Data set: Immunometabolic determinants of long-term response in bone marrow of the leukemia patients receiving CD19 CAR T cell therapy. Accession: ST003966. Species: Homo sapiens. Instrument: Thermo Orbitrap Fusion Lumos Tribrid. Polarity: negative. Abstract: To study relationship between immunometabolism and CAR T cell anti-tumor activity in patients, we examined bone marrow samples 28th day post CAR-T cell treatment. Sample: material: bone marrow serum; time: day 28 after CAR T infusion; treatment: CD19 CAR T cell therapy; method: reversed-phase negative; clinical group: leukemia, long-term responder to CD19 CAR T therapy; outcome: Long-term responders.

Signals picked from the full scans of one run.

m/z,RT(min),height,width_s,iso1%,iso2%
416.797,0.05,1.9e6,5,18,13
344.867,0.07,2.0e6,10,12,-
453.787,0.09,1.7e6,9,14,22
307.856,0.14,3.4e6,18,-,-
235.926,0.30,9.1e6,47,-,-
116.929,0.37,1.1e7,46,-,-
207.931,0.38,2.4e6,46,-,-
145.931,0.38,2.3e6,27,-,-
352.854,0.46,1.9e6,41,-,-
145.931,0.59,2.3e6,19,-,-
198.936,0.75,6.7e6,50,-,-
275.906,0.83,1.4e6,5,16,13
272.959,0.85,1.8e6,5,29,26
158.979,0.86,6.3e6,6,12,14
174.956,0.86,1.9e6,8,4,-
115.921,0.88,1.7e6,35,13,-
226.966,0.89,2.5e6,5,11,15
294.953,0.89,1.9e6,5,13,13
362.941,0.90,4.3e6,5,17,12
566.903,0.90,2.1e6,5,24,17
634.891,0.90,1.8e6,5,24,17
498.916,0.90,1.7e6,5,22,16
430.929,0.90,1.6e6,5,-,-
702.879,0.91,1.5e6,5,29,21
860.848,0.98,3.1e7,6,14,4
622.892,0.98,3.9e6,5,-,-
178.298,0.98,1.8e6,2,-,-
656.886,0.99,7.1e7,6,11,4
724.873,0.99,5.8e7,6,13,4
792.861,0.99,4.5e7,6,15,4
758.867,0.99,2.0e7,5,13,-
928.835,0.99,1.8e7,6,17,4
826.855,0.99,1.7e7,5,14,-
690.880,0.99,1.6e7,6,10,-
740.847,0.99,1.6e7,6,15,10
672.860,0.99,1.6e7,6,-,-
808.834,0.99,1.3e7,6,17,11
894.842,0.99,1.2e7,5,15,-
732.860,0.99,1.1e7,5,16,-
800.848,0.99,1.1e7,5,20,-
766.854,0.99,1.1e7,5,21,-
996.823,0.99,1.0e7,5,20,5
834.842,0.99,1.0e7,5,28,-
868.835,0.99,9.1e6,5,22,-
876.822,0.99,8.6e6,6,21,13
698.867,0.99,7.7e6,5,18,-
962.829,0.99,7.2e6,5,17,-
902.829,0.99,7.1e6,5,25,-
1064.811,0.99,6.9e6,5,19,-
936.823,0.99,6.0e6,5,23,-
944.809,0.99,5.9e6,5,22,-
793.362,0.99,5.5e6,5,123,-
759.369,0.99,5.1e6,5,51,-
827.356,0.99,5.0e6,5,-,-
970.816,0.99,4.9e6,5,30,-
1030.817,0.99,4.8e6,5,19,-
1004.810,0.99,4.7e6,4,21,-
725.375,0.99,4.7e6,5,11,-
664.873,0.99,4.3e6,5,23,-
861.350,0.99,4.1e6,5,111,-
691.381,0.99,3.9e6,5,42,-
1012.797,0.99,3.8e6,5,23,12
1132.798,0.99,3.8e6,5,19,-
1098.804,0.99,3.7e6,4,16,-
1072.797,0.99,3.7e6,4,20,-
1038.804,0.99,3.7e6,5,25,-
895.343,0.99,3.6e6,5,14,-
801.349,0.99,3.2e6,5,67,-
835.343,0.99,3.2e6,5,88,-
1200.785,0.99,3.1e6,3,-,-
842.828,0.99,3.0e6,4,32,-
1080.784,0.99,2.9e6,5,21,-
774.841,0.99,2.9e6,5,31,-
733.362,0.99,2.8e6,5,63,-
767.356,0.99,2.7e6,5,83,-
929.337,0.99,2.7e6,5,113,-
903.330,0.99,2.7e6,5,68,-
657.388,0.99,2.5e6,5,-,-
869.337,0.99,2.5e6,5,83,-
963.331,0.99,2.4e6,5,-,-
1106.791,0.99,2.4e6,5,30,-
699.368,0.99,2.1e6,5,65,-
937.324,0.99,2.1e6,5,66,-
630.881,0.99,2.1e6,5,-,-
1140.784,0.99,2.0e6,5,-,-
1166.790,0.99,1.9e6,5,23,-
978.803,0.99,1.8e6,5,-,-
997.325,0.99,1.8e6,5,118,-
1174.778,0.99,1.8e6,3,-,-
1065.312,0.99,1.7e6,5,76,-
706.854,0.99,1.7e6,4,27,-
674.860,0.99,1.7e6,5,-,-
1148.772,0.99,1.6e6,5,-,-
1031.318,0.99,1.6e6,5,-,-
1005.312,0.99,1.4e6,5,70,-
1039.305,0.99,1.4e6,3,64,-
588.898,1.00,1.0e8,6,10,4
520.910,1.00,1.0e8,6,9,3
452.923,1.00,9.5e7,6,8,3
316.948,1.00,7.6e7,6,5,2
